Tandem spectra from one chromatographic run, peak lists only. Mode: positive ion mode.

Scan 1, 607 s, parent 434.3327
strong (>30%): 431.3509 432.3532
medium (5-30%): 130.9885 149.0317 164.0854 184.8976 226.9536 234.0558 252.8750 255.2878 282.9480 393.3385 403.3559 432.2675

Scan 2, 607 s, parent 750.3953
strong (>30%): 709.3778 710.3794 711.3792 712.3811
medium (5-30%): 160.1351 317.1559 471.1331 631.4252 651.8768 683.4334 693.3806 694.3383 713.4747 747.8505

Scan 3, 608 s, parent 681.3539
strong (>30%): 681.3621
medium (5-30%): 493.2571 579.2947 594.3125 607.3286
weak (<5%): 226.9515 495.2569 565.2794 578.2881 580.3041 593.3028 608.3293 613.3416 678.4796

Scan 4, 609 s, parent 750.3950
strong (>30%): 709.3779 710.3820 711.3807
medium (5-30%): 252.8795 264.1487 284.3082 441.3015 498.9219 648.0955 693.3308 710.4836 712.3837 713.3815 746.8459

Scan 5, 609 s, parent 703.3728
strong (>30%): 158.9684 226.9517 313.2722 362.9268 535.2697 536.2567 543.2683 580.3049 587.2651 598.2547 599.2522 601.2753 602.2820 629.2726

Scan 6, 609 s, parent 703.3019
strong (>30%): 703.3108
medium (5-30%): 226.9508 362.9275 430.9110 543.2721 579.2997 580.3052 587.2549 598.2485 599.2632 601.2744 602.2843
weak (<5%): 629.2701 701.3691

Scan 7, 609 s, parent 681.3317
strong (>30%): 580.3015 681.3317
medium (5-30%): 479.2415 493.2633 521.2914 551.2616 565.2778 575.2582 579.2936 581.3063 594.3130 595.3254 607.3262 608.3287

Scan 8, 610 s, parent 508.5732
strong (>30%): 508.5801
medium (5-30%): 102.0953 226.9525 284.2913 371.1671 446.3770 492.4188 505.3409
weak (<5%): 137.0973 210.1313 323.2305 413.2070 491.4037 506.3740

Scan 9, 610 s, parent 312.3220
strong (>30%): 312.3250
weak (<5%): 108.0930 116.1052 158.9719 174.9353 197.1324 242.9248 246.8833 252.8319 291.2051 310.1274 310.1659 310.2638 310.2827

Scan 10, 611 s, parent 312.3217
strong (>30%): 312.3263
medium (5-30%): 97.0986 102.0934 185.0485 203.0755 215.0975 237.1194 277.0997 297.1482 310.1341 310.1593 310.2061 310.3083

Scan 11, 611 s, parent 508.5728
strong (>30%): 508.5790
medium (5-30%): 270.3160 445.3738 467.3412 469.3675 491.4051
weak (<5%): 173.0925 187.1118 256.2931 316.1321 319.1968 337.8221 460.1987 506.3375

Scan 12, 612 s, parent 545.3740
strong (>30%): 545.3821
medium (5-30%): 135.0117 149.0996 182.0798 203.1407 207.0998 237.0948 238.1655 270.9905 281.1795 343.1469 406.2144 419.2316 543.3932

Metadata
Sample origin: Cyanobacteria
Instrument: maXis
Preparation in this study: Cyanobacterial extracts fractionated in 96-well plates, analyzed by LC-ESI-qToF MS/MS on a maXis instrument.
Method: LC-ESI-qToF MS/MS, maXis
Project: Cyanobacteria
Accession: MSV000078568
